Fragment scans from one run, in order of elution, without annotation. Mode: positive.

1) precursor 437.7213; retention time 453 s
- 185.144 <50>
- 243.140 <53>
- 261.151 <50>
- 271.108 <59>
- 279.241 <64>
- 281.115 <69>
- 308.053 <266>
- 309.191 <61>
- 363.142 <71>
- 367.167 <68>
- 377.181 <82>
- 390.150 <64>
- 391.255 <136>
- 392.185 <60>
- 393.245 <49>
- 401.154 <116>
- 403.193 <107>
- 409.202 <80>
- 418.184 <159>
- 419.226 <999>
- 420.238 <315>
- 421.228 <250>

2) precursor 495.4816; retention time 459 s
- 317.095 <250>
- 318.068 <33>
- 329.096 <83>
- 330.105 <20>
- 387.172 <999>
- 388.176 <243>
- 389.144 <24>
- 425.171 <161>
- 426.164 <39>
- 437.143 <67>
- 439.185 <21>
- 449.207 <30>
- 477.166 <34>
- 479.232 <51>

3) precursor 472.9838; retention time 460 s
- 259.098 <20>
- 277.114 <61>
- 278.116 <21>
- 329.170 <92>
- 333.252 <22>
- 347.178 <999>
- 348.157 <165>
- 357.286 <24>
- 397.164 <26>
- 419.190 <22>
- 425.165 <45>
- 435.255 <68>
- 436.234 <27>
- 437.269 <52>
- 438.231 <21>
- 453.230 <143>
- 454.223 <63>
- 455.229 <185>
- 456.208 <50>
- 456.742 <23>

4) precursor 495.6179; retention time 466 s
- 200.982 <90>
- 228.123 <88>
- 317.085 <249>
- 329.231 <108>
- 365.211 <93>
- 387.168 <999>
- 388.147 <278>
- 417.169 <154>
- 425.221 <208>
- 427.249 <125>
- 435.257 <93>
- 436.090 <113>
- 437.260 <358>
- 438.199 <135>
- 439.145 <117>
- 449.148 <152>
- 451.273 <88>
- 461.229 <124>
- 476.183 <248>
- 477.217 <695>
- 478.243 <505>
- 479.197 <657>

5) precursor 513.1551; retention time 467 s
- 259.036 <33>
- 260.069 <148>
- 261.003 <54>
- 301.104 <72>
- 395.179 <33>
- 405.101 <31>
- 413.259 <130>
- 443.162 <42>
- 449.179 <30>
- 453.152 <74>
- 454.137 <41>
- 455.221 <33>
- 459.300 <56>
- 467.292 <66>
- 477.205 <211>
- 478.257 <76>
- 493.119 <53>
- 493.317 <67>
- 494.145 <46>
- 495.206 <999>
- 496.193 <329>
- 497.202 <107>

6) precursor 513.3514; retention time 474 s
- 260.075 <100>
- 261.048 <67>
- 385.144 <85>
- 387.183 <196>
- 413.231 <97>
- 423.190 <63>
- 433.290 <54>
- 440.167 <49>
- 454.238 <54>
- 465.162 <61>
- 467.187 <77>
- 476.186 <51>
- 477.283 <205>
- 478.240 <90>
- 483.139 <60>
- 493.207 <125>
- 494.156 <215>
- 494.325 <52>
- 495.228 <999>
- 496.228 <402>
- 497.189 <223>
- 511.210 <123>

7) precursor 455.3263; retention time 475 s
- 193.102 <73>
- 243.171 <74>
- 259.176 <78>
- 261.160 <522>
- 262.203 <148>
- 263.155 <87>
- 269.119 <69>
- 281.125 <106>
- 297.164 <77>
- 349.139 <71>
- 367.097 <70>
- 391.178 <113>
- 395.263 <77>
- 407.248 <87>
- 417.279 <168>
- 419.176 <183>
- 420.161 <135>
- 435.196 <565>
- 436.216 <297>
- 437.231 <999>
- 438.233 <229>
- 439.207 <99>

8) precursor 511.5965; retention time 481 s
- 257.788 <32>
- 258.046 <55>
- 263.135 <22>
- 275.047 <27>
- 313.103 <23>
- 369.135 <22>
- 403.169 <71>
- 404.209 <35>
- 406.211 <29>
- 421.216 <42>
- 422.221 <35>
- 423.158 <24>
- 432.228 <25>
- 439.203 <25>
- 465.245 <55>
- 475.180 <160>
- 476.127 <52>
- 477.222 <35>
- 483.196 <46>
- 493.214 <999>
- 494.188 <434>
- 495.184 <99>

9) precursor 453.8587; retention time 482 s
- 161.145 <39>
- 259.168 <42>
- 273.119 <51>
- 295.150 <40>
- 323.105 <54>
- 337.141 <50>
- 353.163 <96>
- 355.181 <69>
- 365.125 <79>
- 383.127 <43>
- 391.249 <92>
- 393.201 <43>
- 399.185 <44>
- 409.174 <62>
- 417.206 <229>
- 418.161 <80>
- 419.304 <62>
- 425.254 <41>
- 434.271 <43>
- 435.196 <999>
- 436.183 <260>
- 437.221 <214>

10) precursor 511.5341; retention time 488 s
- 383.141 <54>
- 385.179 <180>
- 386.149 <60>
- 387.129 <81>
- 403.211 <74>
- 407.251 <432>
- 408.202 <110>
- 421.258 <98>
- 423.208 <119>
- 431.195 <77>
- 441.076 <66>
- 451.278 <85>
- 455.188 <81>
- 465.162 <131>
- 475.228 <210>
- 476.212 <100>
- 477.222 <87>
- 492.144 <124>
- 492.368 <71>
- 493.198 <999>
- 494.232 <426>
- 495.214 <443>

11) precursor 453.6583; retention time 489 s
- 161.143 <95>
- 213.092 <64>
- 261.055 <72>
- 263.094 <68>
- 283.112 <61>
- 355.204 <69>
- 365.099 <58>
- 367.217 <65>
- 381.176 <69>
- 383.138 <72>
- 389.221 <82>
- 391.180 <68>
- 393.260 <55>
- 407.224 <130>
- 409.225 <76>
- 417.190 <340>
- 418.242 <102>
- 419.179 <208>
- 434.217 <77>
- 435.233 <999>
- 436.248 <295>
- 437.259 <329>

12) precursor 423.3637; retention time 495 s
- 198.917 <143>
- 223.034 <875>
- 243.054 <619>
- 265.004 <196>
- 271.105 <297>
- 277.022 <388>
- 283.053 <178>
- 291.272 <209>
- 295.079 <736>
- 312.994 <188>
- 316.053 <247>
- 320.335 <177>
- 331.178 <163>
- 351.012 <373>
- 369.179 <903>
- 370.070 <282>
- 386.208 <210>
- 390.147 <157>
- 404.112 <314>
- 405.179 <999>
- 406.170 <260>
- 407.131 <361>

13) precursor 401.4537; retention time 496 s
- 129.080 <113>
- 183.030 <56>
- 201.065 <999>
- 202.066 <92>
- 255.030 <39>
- 311.106 <172>
- 312.077 <24>
- 329.081 <268>
- 330.094 <35>
- 364.988 <24>
- 383.150 <102>

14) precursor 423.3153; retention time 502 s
- 173.126 <57>
- 187.126 <167>
- 201.143 <41>
- 205.060 <54>
- 215.153 <50>
- 217.137 <104>
- 243.176 <97>
- 255.110 <44>
- 305.183 <42>
- 333.179 <137>
- 334.219 <39>
- 351.152 <173>
- 352.160 <50>
- 359.216 <46>
- 375.297 <139>
- 377.217 <66>
- 385.250 <88>
- 386.238 <39>
- 393.279 <85>
- 403.232 <999>
- 404.201 <355>
- 405.244 <158>

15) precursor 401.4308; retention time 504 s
- 129.001 <203>
- 147.053 <192>
- 170.969 <199>
- 187.064 <647>
- 201.014 <999>
- 217.196 <211>
- 239.118 <170>
- 315.213 <553>
- 319.200 <306>
- 329.177 <199>
- 333.128 <896>
- 342.168 <185>
- 343.062 <173>
- 357.293 <171>
- 359.216 <194>
- 361.245 <799>
- 365.200 <161>
- 375.263 <953>
- 382.266 <282>
- 383.185 <550>
- 385.195 <858>
- 393.178 <304>

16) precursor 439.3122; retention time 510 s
- 175.096 <118>
- 177.086 <61>
- 187.144 <149>
- 201.128 <51>
- 207.098 <276>
- 219.065 <963>
- 220.103 <118>
- 221.243 <47>
- 227.139 <92>
- 245.146 <306>
- 289.139 <58>
- 333.188 <58>
- 337.153 <48>
- 339.171 <185>
- 351.159 <308>
- 352.155 <70>
- 355.156 <83>
- 369.153 <140>
- 403.203 <67>
- 419.163 <93>
- 421.237 <999>
- 422.253 <374>

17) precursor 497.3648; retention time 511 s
- 217.080 <94>
- 218.045 <21>
- 285.208 <38>
- 303.148 <461>
- 304.147 <68>
- 371.236 <22>
- 423.209 <27>
- 424.207 <21>
- 435.231 <25>
- 437.201 <21>
- 449.237 <25>
- 454.223 <24>
- 461.205 <41>
- 477.206 <68>
- 478.181 <47>
- 479.231 <999>
- 480.245 <344>
- 481.235 <54>

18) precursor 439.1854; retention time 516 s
- 175.027 <77>
- 187.124 <83>
- 189.040 <77>
- 207.038 <158>
- 219.076 <500>
- 220.053 <89>
- 245.108 <73>
- 303.054 <460>
- 304.025 <81>
- 337.147 <74>
- 339.165 <85>
- 349.152 <77>
- 351.147 <204>
- 367.153 <82>
- 369.198 <101>
- 391.225 <82>
- 393.274 <78>
- 403.255 <92>
- 419.241 <497>
- 420.189 <202>
- 421.254 <999>
- 422.259 <347>

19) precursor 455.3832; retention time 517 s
- 163.117 <42>
- 219.062 <32>
- 227.108 <25>
- 233.091 <24>
- 243.116 <31>
- 255.088 <23>
- 269.053 <24>
- 287.141 <31>
- 349.120 <25>
- 367.143 <54>
- 391.232 <95>
- 393.151 <31>
- 402.234 <26>
- 409.277 <104>
- 410.324 <42>
- 419.201 <139>
- 420.228 <51>
- 421.288 <27>
- 436.235 <93>
- 437.229 <999>
- 438.205 <266>
- 439.233 <80>

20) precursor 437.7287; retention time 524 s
- 159.105 <150>
- 219.147 <127>
- 243.206 <158>
- 249.201 <123>
- 259.075 <106>
- 262.992 <137>
- 265.134 <151>
- 267.112 <140>
- 268.167 <181>
- 283.108 <122>
- 303.085 <711>
- 308.138 <138>
- 351.160 <159>
- 391.207 <199>
- 393.239 <263>
- 401.266 <110>
- 403.291 <234>
- 407.119 <141>
- 418.174 <184>
- 419.213 <999>
- 420.197 <245>
- 421.263 <746>

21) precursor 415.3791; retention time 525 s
- 117.082 <21>
- 119.089 <999>
- 120.056 <100>
- 127.081 <79>
- 133.062 <165>
- 145.001 <37>
- 151.054 <35>
- 246.982 <99>
- 258.976 <37>
- 277.044 <130>
- 279.101 <105>
- 295.029 <264>
- 296.072 <39>
- 357.173 <46>
- 395.363 <39>
- 396.120 <41>
- 397.135 <158>
- 398.113 <38>

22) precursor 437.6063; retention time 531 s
- 145.083 <67>
- 147.105 <52>
- 177.090 <70>
- 215.106 <81>
- 217.129 <89>
- 219.155 <82>
- 225.102 <68>
- 243.151 <95>
- 253.055 <80>
- 261.180 <164>
- 269.091 <57>
- 303.077 <89>
- 331.108 <57>
- 349.154 <135>
- 367.107 <97>
- 391.230 <177>
- 393.154 <69>
- 401.146 <63>
- 418.177 <53>
- 419.197 <999>
- 420.208 <359>
- 421.246 <145>

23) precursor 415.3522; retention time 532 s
- 119.054 <999>
- 120.085 <116>
- 126.988 <84>
- 132.992 <60>
- 190.022 <50>
- 197.088 <60>
- 241.019 <49>
- 251.085 <64>
- 277.106 <80>
- 279.126 <77>
- 290.209 <50>
- 293.142 <51>
- 295.072 <141>
- 310.092 <95>
- 338.066 <50>
- 340.155 <48>
- 359.993 <55>
- 380.318 <49>
- 396.189 <164>
- 396.386 <59>
- 397.209 <289>
- 398.320 <125>

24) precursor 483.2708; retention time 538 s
- 163.168 <338>
- 205.087 <75>
- 265.083 <114>
- 291.130 <100>
- 304.043 <206>
- 305.059 <862>
- 306.090 <115>
- 315.177 <107>
- 333.115 <345>
- 334.117 <105>
- 351.170 <127>
- 385.217 <123>
- 395.149 <216>
- 403.230 <999>
- 404.226 <344>
- 412.178 <165>
- 413.150 <442>
- 414.167 <102>
- 421.242 <145>
- 464.233 <117>
- 465.212 <465>
- 466.219 <90>

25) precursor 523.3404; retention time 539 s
- 288.976 <45>
- 333.071 <28>
- 386.209 <24>
- 402.962 <24>
- 420.337 <20>
- 425.229 <28>
- 461.191 <42>
- 479.185 <22>
- 481.157 <22>
- 487.111 <29>
- 504.223 <240>
- 505.208 <999>
- 506.226 <248>
- 507.264 <88>

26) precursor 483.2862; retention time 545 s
- 163.140 <307>
- 205.128 <88>
- 257.065 <85>
- 265.052 <117>
- 304.101 <225>
- 305.091 <750>
- 306.075 <185>
- 315.177 <118>
- 333.191 <498>
- 334.161 <159>
- 351.162 <116>
- 385.193 <82>
- 395.205 <177>
- 403.253 <999>
- 404.271 <309>
- 412.102 <120>
- 413.182 <621>
- 421.144 <131>
- 439.151 <82>
- 464.238 <107>
- 465.253 <412>
- 466.165 <82>

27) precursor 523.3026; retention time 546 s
- 288.967 <73>
- 332.868 <58>
- 367.178 <54>
- 409.263 <120>
- 411.241 <59>
- 414.183 <61>
- 422.981 <91>
- 425.229 <98>
- 444.093 <56>
- 461.188 <57>
- 464.220 <104>
- 465.023 <92>
- 479.196 <123>
- 485.106 <60>
- 490.110 <110>
- 494.231 <70>
- 503.307 <69>
- 504.154 <303>
- 504.314 <145>
- 505.178 <999>
- 506.209 <402>
- 507.263 <238>

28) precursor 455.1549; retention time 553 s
- 175.121 <480>
- 176.109 <111>
- 215.193 <96>
- 225.066 <79>
- 235.092 <85>
- 261.189 <104>
- 339.178 <86>
- 348.043 <126>
- 349.111 <157>
- 367.177 <88>
- 394.086 <142>
- 395.154 <108>
- 401.196 <110>
- 407.181 <98>
- 409.243 <86>
- 417.270 <133>
- 419.245 <270>
- 420.272 <97>
- 435.212 <621>
- 436.216 <242>
- 437.225 <999>
- 438.226 <375>

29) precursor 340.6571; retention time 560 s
- 113.096 <49>
- 155.102 <999>
- 155.810 <39>
- 156.149 <100>
- 163.866 <33>
- 184.161 <162>
- 184.928 <34>
- 187.166 <61>
- 188.211 <64>
- 189.053 <42>
- 200.156 <169>
- 223.116 <37>
- 227.960 <35>
- 279.022 <40>
- 294.082 <61>
- 294.287 <40>
- 304.202 <55>
- 305.084 <49>
- 321.150 <169>
- 322.250 <47>
- 323.233 <112>
- 328.804 <33>

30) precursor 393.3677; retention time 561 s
- 162.178 <88>
- 227.117 <124>
- 251.193 <105>
- 267.075 <217>
- 268.159 <284>
- 269.079 <148>
- 281.120 <221>
- 295.125 <171>
- 307.109 <84>
- 317.045 <140>
- 321.121 <113>
- 323.157 <158>
- 335.103 <99>
- 337.166 <129>
- 347.140 <91>
- 357.118 <79>
- 363.130 <94>
- 373.207 <330>
- 374.085 <82>
- 375.230 <999>
- 376.235 <180>
- 378.103 <92>

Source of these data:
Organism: Fungi
Mass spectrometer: amaZon X
Preparation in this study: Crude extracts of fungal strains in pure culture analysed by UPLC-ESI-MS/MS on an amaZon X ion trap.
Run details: material: crude extract of pure fungal culture; method: UPLC-ESI-MS/MS, amaZon X; setting: root endosphere isolate
Study: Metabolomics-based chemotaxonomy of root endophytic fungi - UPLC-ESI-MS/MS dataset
